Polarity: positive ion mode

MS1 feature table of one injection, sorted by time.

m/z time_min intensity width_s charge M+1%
770.846 16.80 2.6e1 5 - -
540.531 16.81 6.1e1 4 - -
673.620 16.81 3.9e1 6 - -
129.983 16.81 2.7e1 10 - -
537.901 16.81 1.9e1 6 - -
327.230 16.81 1.6e1 7 - -
746.757 16.81 1.6e1 3 - -
621.589 16.82 6.4e1 8 - -
614.537 16.82 5.4e1 4 - -
565.530 16.82 4.9e1 4 - -
583.585 16.82 3.3e1 5 - -
714.688 16.82 3.1e1 5 - -
542.552 16.82 3.0e1 8 - -
530.830 16.82 2.1e1 5 - -
607.576 16.83 7.3e1 7 - -
764.688 16.83 2.0e1 4 - -
628.560 16.84 5.7e1 26 - -
690.663 16.84 5.1e1 11 - -
537.499 16.84 3.6e1 9 - -
685.416 16.84 2.7e1 4 - -
482.453 16.84 2.7e1 4 - -
726.660 16.84 2.5e1 3 - -
603.545 16.85 5.3e1 10 - -
553.538 16.85 5.0e1 20 - -
549.507 16.85 4.8e1 6 - -
661.632 16.85 4.6e1 7 - -
629.555 16.85 4.3e1 15 - -
677.667 16.85 3.2e1 8 - -
682.615 16.85 3.0e1 4 - -
480.449 16.85 1.9e1 4 - -
427.308 16.85 1.9e1 8 - -
676.648 16.85 6.5e1 20 - -
496.484 16.85 3.5e1 7 - -
146.980 16.85 3.0e1 4 - -
470.460 16.85 2.1e1 3 - -
357.254 16.85 1.8e1 6 - -
568.561 16.86 7.8e1 3 - -
635.608 16.86 7.7e1 19 - -
115.083 16.86 6.3e1 69 - -
656.592 16.86 4.8e1 5 - -
649.636 16.86 4.4e1 4 - -
718.693 16.86 4.0e1 5 - -
597.588 16.86 3.5e1 5 - -
491.429 16.86 1.7e1 5 - -
623.603 16.87 6.7e1 16 - -
567.553 16.87 5.9e1 14 - -
657.597 16.87 4.3e1 6 - -
508.466 16.87 3.9e1 7 - -
716.668 16.87 3.9e1 7 - -
498.480 16.87 3.4e1 7 - -
143.063 16.87 2.7e1 7 - -
548.500 16.88 6.6e1 4 - -
574.511 16.88 6.0e1 7 - -
563.514 16.88 4.9e1 6 - -
697.635 16.88 3.0e1 3 - -
699.634 16.88 3.0e1 6 - -
443.328 16.88 2.4e1 9 - -
524.510 16.89 6.8e1 11 - -
406.322 16.89 6.0e1 5 - -
637.621 16.89 5.9e1 6 - -
534.483 16.89 5.5e1 10 - -
546.484 16.89 4.0e1 3 - -
496.462 16.89 3.8e1 5 - -
714.674 16.89 3.7e1 9 - -
102.085 16.89 1.9e1 4 - -
602.553 16.90 7.1e1 18 - -
522.487 16.90 6.3e1 7 - -
539.516 16.90 4.3e1 10 - -
684.621 16.90 4.3e1 10 - -
129.986 16.90 3.8e1 16 - -
498.894 16.90 3.8e1 5 - -
399.297 16.90 3.0e1 4 - -
103.954 16.90 2.6e1 7 - -
518.455 16.90 2.2e1 3 - -
326.874 16.90 1.9e1 4 - -
454.430 16.90 1.3e1 4 - -
602.544 16.90 7.4e1 8 - -
614.546 16.90 5.7e1 7 - -
565.534 16.90 5.6e1 10 - -
688.654 16.90 5.6e1 17 - -
600.535 16.90 5.5e1 5 - -
631.589 16.90 4.1e1 5 - -
559.486 16.90 3.6e1 4 - -
450.391 16.90 1.3e1 4 - -
609.596 16.91 6.9e1 18 - -
532.476 16.91 4.3e1 10 - -
556.560 16.91 3.8e1 6 - -
687.633 16.91 3.4e1 5 - -
543.112 16.91 3.3e1 4 - -
537.891 16.91 2.5e1 3 - -
660.619 16.92 7.7e1 10 - -
541.108 16.92 6.3e1 6 - -
702.680 16.92 5.7e1 4 - -
651.644 16.92 4.9e1 8 - -
685.612 16.92 3.7e1 8 - -
730.693 16.92 3.4e1 5 - -
550.172 16.92 3.4e1 3 - -
715.668 16.92 2.8e1 6 - -
447.896 16.92 2.2e1 4 - -
727.659 16.92 2.1e1 5 - -
611.503 16.92 2.0e1 6 - -
733.713 16.92 1.8e1 4 - -
385.287 16.92 1.4e1 5 - -
537.152 16.93 7.3e1 5 - -
524.500 16.93 6.3e1 6 - -
672.624 16.93 6.1e1 8 - -
510.491 16.93 4.9e1 8 - -
690.673 16.93 4.7e1 3 - -
583.575 16.93 4.5e1 6 - -
643.577 16.93 3.9e1 5 - -
654.562 16.93 3.3e1 4 - -
715.691 16.93 2.0e1 8 - -
472.466 16.93 1.5e1 5 - -
551.518 16.94 5.4e1 12 - -
603.548 16.94 5.2e1 5 - -
704.690 16.94 4.4e1 6 - -
146.981 16.94 3.7e1 14 - -
573.487 16.94 3.4e1 7 - -
683.618 16.94 2.6e1 3 - -
709.642 16.94 2.6e1 4 - -
663.419 16.94 2.0e1 4 - -
708.484 16.94 1.6e1 4 - -
490.422 16.94 1.5e1 4 - -
624.620 16.95 7.7e1 5 - -
662.629 16.95 7.6e1 5 1 68
510.485 16.95 5.0e1 9 - -
718.680 16.95 4.0e1 4 - -
506.463 16.95 3.7e1 6 - -
627.535 16.95 3.6e1 4 - -
710.639 16.95 2.9e1 4 - -
511.476 16.95 2.5e1 5 - -
579.552 16.95 6.0e1 14 - -
661.622 16.95 4.9e1 3 - -
559.477 16.95 3.7e1 4 - -
691.662 16.95 3.6e1 3 - -
143.066 16.95 3.3e1 4 - -
540.534 16.96 7.7e1 8 - -
674.644 16.96 6.9e1 3 - -
595.586 16.96 6.4e1 5 - -
617.554 16.96 5.2e1 10 - -
647.602 16.96 5.0e1 3 - -
686.624 16.96 4.2e1 7 - -
547.480 16.96 3.4e1 8 - -
585.489 16.96 2.6e1 4 - -
619.447 16.96 1.9e1 4 - -
537.901 16.96 1.9e1 4 - -
362.921 16.97 6.3e1 9 - -
634.869 16.97 3.6e1 7 - -
768.726 16.97 1.3e1 5 - -
567.541 16.98 4.8e1 5 - -
523.482 16.98 3.1e1 5 - -
509.472 16.98 2.3e1 7 - -
265.961 16.99 6.7e1 5 - -
647.614 16.99 4.4e1 4 - -
627.556 16.99 3.6e1 4 - -
773.786 16.99 1.9e1 4 - -
107.966 16.99 1.4e1 2 - -
278.204 17.00 5.1e1 3 - -
551.528 17.00 3.8e1 5 - -
702.842 17.00 3.6e1 4 - -
707.681 17.00 2.7e1 6 - -
680.680 17.01 5.1e1 3 - -
487.377 17.01 2.9e1 3 - -
685.425 17.01 6.9e1 6 - -
384.337 17.01 1.8e1 4 - -
284.180 17.02 7.9e1 4 - -
374.297 17.02 7.5e1 4 - -
685.416 17.02 7.3e1 4 - -
376.312 17.02 6.3e1 3 - -
282.273 17.02 5.4e1 4 - -
699.644 17.02 4.9e1 6 - -
193.153 17.02 4.4e1 5 - -
601.529 17.02 4.4e1 5 - -
221.167 17.02 2.5e1 4 - -
906.813 17.02 2.0e1 4 - -
284.175 17.03 7.6e1 4 - -
392.305 17.03 6.8e1 3 - -
587.510 17.04 4.5e1 10 - -
512.503 17.05 4.5e1 3 - -
686.426 17.05 4.4e1 5 - -
686.644 17.05 4.4e1 3 - -
651.635 17.06 5.9e1 3 - -
627.525 17.06 3.5e1 3 - -
484.466 17.06 2.5e1 4 - -
619.426 17.06 2.3e1 3 - -
659.601 17.06 4.7e1 3 - -
498.476 17.06 3.6e1 6 - -
500.509 17.06 2.7e1 2 - -
673.871 17.06 2.0e1 8 - -
621.595 17.07 7.8e1 12 - -
553.523 17.07 6.3e1 4 - -
716.683 17.07 5.0e1 3 - -
730.704 17.07 3.4e1 5 - -
103.957 17.07 2.3e1 8 - -
600.533 17.08 5.8e1 4 - -
566.873 17.08 5.8e1 16 - -
393.292 17.08 5.5e1 7 - -
563.522 17.08 5.3e1 5 - -
549.495 17.08 4.7e1 4 - -
535.491 17.08 4.6e1 5 - -
509.470 17.08 3.5e1 2 - -
1006.722 17.08 3.0e1 4 - -
733.698 17.08 2.9e1 4 - -
653.541 17.08 2.5e1 4 - -
513.512 17.08 2.5e1 4 - -
452.418 17.08 1.6e1 5 - -
107.966 17.08 1.5e1 3 - -
565.535 17.09 6.8e1 5 - -
694.678 17.09 5.6e1 5 - -
541.535 17.09 3.7e1 4 - -
555.560 17.09 3.6e1 8 - -
528.536 17.09 3.1e1 6 - -
385.289 17.09 2.6e1 4 - -
1006.750 17.09 2.2e1 5 - -
144.980 17.10 8.0e1 41 - -
265.959 17.10 8.0e1 5 - -
605.563 17.10 7.6e1 4 - -
645.580 17.10 5.9e1 4 - -
685.623 17.10 4.4e1 4 - -
530.461 17.10 2.9e1 7 - -
711.629 17.10 2.6e1 4 - -
764.717 17.10 2.5e1 4 - -
493.435 17.10 2.2e1 7 - -
661.498 17.10 2.0e1 3 - -
464.408 17.10 2.0e1 5 - -
796.759 17.10 1.4e1 4 - -
581.563 17.11 7.7e1 22 - -
666.667 17.11 6.9e1 3 - -
512.501 17.11 5.9e1 16 - -
673.610 17.11 5.9e1 4 - -
689.669 17.11 4.5e1 6 - -
533.473 17.11 3.0e1 7 - -
605.882 17.11 2.7e1 3 - -
591.539 17.12 7.3e1 6 - -
657.588 17.12 5.1e1 5 - -
535.480 17.12 4.7e1 9 - -
506.452 17.12 3.9e1 5 - -
683.610 17.12 3.8e1 5 - -
401.930 17.12 3.5e1 8 - -
571.481 17.12 3.1e1 3 - -
391.271 17.12 2.3e1 8 - -
505.437 17.12 1.9e1 8 - -
686.636 17.12 7.4e1 5 - -
692.677 17.12 7.4e1 11 - -
690.667 17.12 7.2e1 6 - -
643.577 17.12 7.0e1 6 - -
718.695 17.12 6.0e1 7 - -
689.656 17.12 4.6e1 10 - -
494.458 17.12 4.3e1 11 - -
720.721 17.12 4.0e1 16 - -
243.939 17.12 2.8e1 4 - -
447.888 17.12 2.4e1 8 - -
663.641 17.13 6.0e1 16 - -
546.491 17.13 5.6e1 8 - -
611.612 17.13 5.2e1 4 - -
716.682 17.13 5.1e1 6 - -
469.917 17.13 4.6e1 8 - -
443.321 17.13 3.9e1 3 - -
726.675 17.13 3.4e1 7 - -
690.679 17.14 7.3e1 5 - -
603.542 17.14 6.6e1 7 - -
600.525 17.14 6.4e1 8 - -
673.622 17.14 5.5e1 17 - -
569.563 17.14 4.4e1 4 - -
583.869 17.14 2.1e1 6 - -
470.457 17.14 1.9e1 4 - -
571.610 17.14 1.6e1 3 - -
1074.731 17.14 1.3e1 4 - -
652.659 17.15 8.1e1 3 - -
265.955 17.15 7.0e1 5 - -
589.530 17.15 6.5e1 12 - -
706.699 17.15 5.7e1 9 - -
587.509 17.15 4.7e1 7 - -
570.572 17.15 4.5e1 4 - -
146.978 17.15 3.6e1 5 - -
710.672 17.15 3.5e1 3 - -
466.421 17.15 2.7e1 5 - -
515.878 17.15 1.9e1 3 - -
522.486 17.16 7.9e1 4 - -
588.528 17.16 7.7e1 3 - -
642.580 17.16 6.7e1 18 - -
498.890 17.16 6.3e1 16 - -
611.601 17.16 6.0e1 4 - -
537.502 17.16 5.8e1 8 - -
615.536 17.16 5.5e1 5 - -
558.490 17.16 4.7e1 7 - -
496.474 17.16 4.6e1 9 - -
691.665 17.16 4.2e1 3 - -
544.464 17.16 4.2e1 7 - -
528.527 17.16 4.0e1 5 - -
521.464 17.16 3.8e1 7 - -
730.703 17.16 3.5e1 7 - -
838.811 17.16 3.4e1 9 - -
560.502 17.17 7.3e1 13 - -
670.600 17.17 6.9e1 7 - -
520.474 17.17 5.9e1 13 - -
583.578 17.17 5.3e1 6 - -
655.569 17.17 4.7e1 5 - -
496.464 17.17 4.2e1 4 - -
129.983 17.17 3.5e1 16 - -
938.718 17.17 2.2e1 6 - -
651.866 17.17 1.9e1 7 - -
465.407 17.17 1.9e1 5 - -
136.020 17.17 1.4e1 3 - -
661.621 17.17 7.6e1 7 - -
656.585 17.17 7.1e1 9 - -
575.512 17.17 7.0e1 40 - -
651.634 17.17 6.2e1 6 - -
700.651 17.17 5.7e1 4 - -
682.619 17.17 5.4e1 4 - -
556.557 17.17 4.5e1 12 - -
518.459 17.17 3.9e1 9 - -
399.305 17.17 3.8e1 5 - -
468.437 17.17 2.7e1 3 - -
583.474 17.17 2.5e1 5 - -
725.643 17.17 2.3e1 6 - -
902.696 17.17 1.6e1 5 - -
441.294 17.18 6.0e1 5 1 32
704.679 17.18 5.8e1 12 - -
355.273 17.18 2.8e1 5 - -
462.850 17.18 1.8e1 4 - -
438.390 17.18 1.6e1 5 - -
481.448 17.18 1.6e1 5 - -
450.391 17.18 1.6e1 5 - -
510.492 17.19 6.2e1 8 - -
597.590 17.19 6.1e1 4 - -
665.650 17.19 5.6e1 4 - -
525.506 17.19 5.2e1 12 - -
549.493 17.19 4.6e1 5 - -
535.488 17.19 4.3e1 5 - -
541.535 17.19 4.3e1 3 - -
653.652 17.19 3.5e1 4 - -
759.687 17.19 2.1e1 6 - -
748.668 17.19 2.0e1 3 - -
407.329 17.19 1.7e1 6 - -
449.359 17.19 1.7e1 7 - -
534.485 17.20 7.4e1 13 - -
551.512 17.20 6.9e1 12 - -
629.558 17.20 6.7e1 21 - -
657.590 17.20 5.0e1 6 - -
558.479 17.20 4.7e1 3 - -
654.575 17.20 4.3e1 4 - -
693.683 17.20 4.1e1 4 - -
413.263 17.21 6.5e1 5 - -
671.605 17.21 5.3e1 19 - -
498.490 17.21 4.1e1 5 - -
480.434 17.21 3.3e1 5 - -
491.416 17.21 1.8e1 3 - -
265.961 17.22 7.9e1 7 - -
623.612 17.22 7.9e1 12 - -
686.628 17.22 6.5e1 4 - -
675.631 17.22 5.6e1 7 - -
689.660 17.22 4.0e1 3 - -
545.448 17.22 3.9e1 5 - -
511.489 17.22 3.9e1 11 - -
619.433 17.22 2.9e1 6 - -
543.448 17.22 2.7e1 3 - -
524.505 17.23 8.1e1 19 - -
579.548 17.23 7.9e1 10 - -
614.536 17.23 7.6e1 11 - -
770.813 17.23 5.9e1 5 - -
703.658 17.23 4.2e1 4 - -
731.705 17.23 2.9e1 6 - -
938.745 17.23 2.4e1 4 - -
103.954 17.23 2.1e1 11 - -
631.575 17.23 8.2e1 29 - -
526.520 17.23 7.0e1 14 - -
686.641 17.23 6.3e1 9 - -
508.476 17.23 6.2e1 16 - -
700.641 17.23 5.7e1 6 - -
701.641 17.23 4.4e1 5 - -
627.545 17.23 4.2e1 5 - -
628.560 17.24 7.4e1 10 - -
537.495 17.24 5.8e1 7 - -
643.571 17.24 5.7e1 24 - -
599.499 17.24 5.5e1 5 - -
561.498 17.24 4.4e1 5 - -
146.976 17.24 4.0e1 4 - -
393.287 17.24 3.2e1 4 - -
462.839 17.24 1.6e1 3 - -
510.482 17.25 6.5e1 5 - -
441.293 17.25 5.6e1 3 - -
677.657 17.25 4.9e1 8 - -
533.465 17.25 4.2e1 11 - -
741.855 17.25 2.8e1 4 - -
684.624 17.26 5.7e1 17 - -
531.373 17.26 4.3e1 5 - -
573.499 17.26 3.8e1 3 - -
585.504 17.26 3.0e1 4 - -
685.639 17.26 2.9e1 5 - -
672.627 17.27 7.9e1 10 - -
777.510 17.27 5.4e1 5 - -
615.545 17.27 5.3e1 11 - -
626.641 17.27 4.3e1 5 - -
569.565 17.27 4.2e1 4 - -
706.478 17.27 3.3e1 5 - -
611.500 17.27 2.1e1 3 - -
609.601 17.28 8.2e1 2 - -
678.677 17.28 7.9e1 3 - -
753.407 17.28 7.6e1 4 - -
